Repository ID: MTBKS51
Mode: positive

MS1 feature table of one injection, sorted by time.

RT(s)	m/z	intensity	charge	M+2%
1046	603.538	9.7e1	-	-
1046	660.643	9.6e1	-	-
1046	544.472	8.6e1	-	-
1046	674.653	8.3e1	-	-
1046	393.319	8.3e1	-	-
1046	380.332	8.3e1	-	-
1046	865.642	7.9e1	-	-
1046	515.437	7.5e1	-	-
1046	609.622	7.2e1	-	-
1046	861.682	6.7e1	-	-
1046	881.622	6.5e1	-	-
1046	431.334	5.5e1	-	-
1046	760.599	4.7e1	-	-
1046	660.652	9.8e1	-	-
1046	518.457	9.6e1	-	-
1046	582.605	9.0e1	-	-
1046	627.535	8.5e1	-	-
1046	661.514	7.3e1	-	-
1046	425.380	6.6e1	-	-
1046	514.428	6.0e1	-	-
1046	718.730	4.3e1	-	-
1046	427.305	3.1e1	-	-
1047	473.378	1.1e2	-	-
1047	545.481	1.1e2	-	-
1047	439.395	1.0e2	-	-
1047	558.497	9.9e1	-	-
1047	555.466	9.5e1	-	-
1047	567.478	7.0e1	-	-
1047	662.506	3.4e1	-	-
1047	706.735	3.3e1	-	-
1047	494.463	1.1e2	-	-
1047	821.606	1.1e2	-	-
1047	568.489	9.0e1	-	-
1047	408.363	8.5e1	-	-
1047	394.343	7.7e1	-	-
1047	772.246	7.7e1	-	-
1047	716.574	7.5e1	-	-
1047	623.533	7.5e1	-	-
1047	405.321	7.4e1	-	-
1047	467.436	7.0e1	-	-
1047	582.485	7.0e1	-	-
1047	476.415	6.9e1	-	-
1047	773.252	6.6e1	-	-
1047	717.570	5.6e1	-	-
1047	790.604	5.4e1	-	-
1047	665.661	5.2e1	-	-
1047	525.409	4.9e1	-	-
1047	667.569	4.9e1	-	-
1047	195.123	4.2e1	-	-
1047	799.655	3.8e1	-	-
1047	831.668	3.6e1	-	-
1048	688.549	1.1e2	-	-
1048	712.625	9.8e1	-	-
1048	610.636	9.0e1	-	-
1048	772.257	8.3e1	-	-
1048	593.584	7.9e1	-	-
1048	504.443	7.9e1	-	-
1048	678.678	7.9e1	-	-
1048	497.476	7.0e1	-	-
1048	607.522	6.2e1	-	-
1048	431.346	5.3e1	-	-
1048	837.593	4.5e1	-	-
1048	215.131	4.3e1	-	-
1048	427.392	3.6e1	-	-
1048	506.464	1.1e2	-	-
1048	399.310	7.3e1	-	-
1048	751.551	6.7e1	-	-
1048	786.642	6.6e1	-	-
1048	358.267	4.4e1	-	-
1048	444.342	3.7e1	-	-
1049	563.523	1.1e2	-	-
1049	515.430	9.1e1	-	-
1049	673.592	8.8e1	-	-
1049	541.453	8.7e1	-	-
1049	726.638	8.4e1	-	-
1049	533.363	6.2e1	-	-
1049	500.411	5.8e1	-	-
1049	692.718	5.4e1	-	-
1049	680.706	5.1e1	-	-
1049	631.605	4.7e1	-	-
1049	822.619	4.7e1	-	-
1049	597.623	4.6e1	-	-
1049	352.314	4.5e1	-	-
1049	470.465	4.4e1	-	-
1049	748.578	4.4e1	-	-
1049	331.218	3.6e1	-	-
1049	561.507	1.0e2	-	-
1049	577.533	9.3e1	-	-
1049	478.430	8.5e1	-	-
1049	674.662	7.9e1	-	-
1049	609.611	6.7e1	-	-
1049	553.458	6.5e1	-	-
1049	474.392	6.5e1	-	-
1049	727.627	5.7e1	-	-
1049	774.241	5.1e1	-	-
1049	762.233	4.8e1	-	-
1050	543.453	1.1e2	-	-
1050	551.528	1.0e2	-	-
1050	719.556	4.4e1	-	-
1050	484.497	3.5e1	-	-
1050	456.377	3.3e1	-	-
1050	575.524	9.2e1	-	-
1050	525.516	9.2e1	-	-
1050	659.532	8.2e1	-	-
1050	701.229	7.8e1	-	-
1050	437.384	7.7e1	-	-
1050	688.676	7.4e1	-	-
1050	490.423	6.7e1	-	-
1050	436.393	6.0e1	-	-
1050	349.295	3.9e1	-	-
1051	503.430	1.1e2	-	-
1051	733.565	1.0e2	-	-
1051	530.460	1.0e2	-	-
1051	539.531	7.5e1	-	-
1051	621.626	6.3e1	-	-
1051	448.391	5.9e1	-	-
1051	498.509	5.9e1	-	-
1051	790.598	4.9e1	-	-
1051	555.580	3.4e1	-	-
1051	530.451	1.1e2	-	-
1051	475.404	9.5e1	-	-
1051	477.415	8.9e1	-	-
1051	541.463	8.8e1	-	-
1051	663.661	6.1e1	-	-
1051	433.357	5.4e1	-	-
1051	291.253	4.8e1	-	-
1052	582.605	1.1e2	-	-
1052	544.471	9.9e1	-	-
1052	565.553	8.2e1	-	-
1052	495.466	7.9e1	-	-
1052	744.597	7.0e1	-	-
1052	666.692	6.5e1	-	-
1052	405.328	6.4e1	-	-
1052	313.241	6.4e1	-	-
1052	581.593	6.2e1	-	-
1052	790.619	5.5e1	-	-
1052	664.489	5.4e1	-	-
1052	460.376	5.0e1	-	-
1052	774.261	4.5e1	-	-
1052	706.724	4.0e1	-	-
1052	588.421	4.0e1	-	-
1052	559.489	1.1e2	-	-
1052	546.492	1.0e2	-	-
1052	547.500	1.0e2	-	-
1052	591.556	9.0e1	-	-
1052	705.536	8.7e1	-	-
1052	627.532	8.2e1	-	-
1052	511.497	7.4e1	-	-
1052	394.351	6.5e1	-	-
1052	747.587	6.2e1	-	-
1052	651.665	4.8e1	-	-
1052	336.297	4.7e1	-	-
1052	774.607	4.3e1	-	-
1053	515.437	9.6e1	-	-
1053	611.534	9.5e1	-	-
1053	630.595	8.9e1	-	-
1053	638.662	7.3e1	-	-
1053	609.510	6.0e1	-	-
1053	358.268	3.9e1	-	-
1053	423.358	7.8e1	-	-
1053	453.418	7.5e1	-	-
1053	672.538	7.5e1	-	-
1053	567.575	6.5e1	-	-
1053	625.654	5.7e1	-	-
1053	229.143	4.4e1	-	-
1053	112.090	3.5e1	-	-
1054	670.598	1.0e2	-	-
1054	676.676	8.8e1	-	-
1054	490.432	7.1e1	-	-
1054	678.697	6.9e1	-	-
1054	354.295	5.4e1	-	-
1054	432.354	4.7e1	-	-
1054	367.323	4.6e1	-	-
1054	403.302	4.1e1	-	-
1054	369.312	3.5e1	-	-
1054	611.204	3.4e1	-	-
1054	519.456	1.1e2	-	-
1054	489.414	9.6e1	-	-
1054	532.486	9.2e1	-	-
1054	492.449	8.4e1	-	-
1054	497.471	5.7e1	-	-
1054	539.434	5.4e1	-	-
1054	182.194	4.3e1	-	-
1054	383.335	3.8e1	-	-
1055	598.530	1.1e2	-	-
1055	397.348	9.1e1	-	-
1055	674.647	8.3e1	-	-
1055	504.445	7.6e1	-	-
1055	639.539	7.2e1	-	-
1055	422.370	6.1e1	-	-
1055	523.860	4.7e1	-	-
1055	651.536	4.4e1	-	-
1055	664.487	4.2e1	-	-
1055	1000.295	3.3e1	-	-
1055	505.452	1.0e2	-	-
1055	480.446	9.0e1	-	-
1055	655.563	8.9e1	-	-
1055	607.599	8.9e1	-	-
1055	577.549	7.8e1	-	-
1055	619.593	7.4e1	-	-
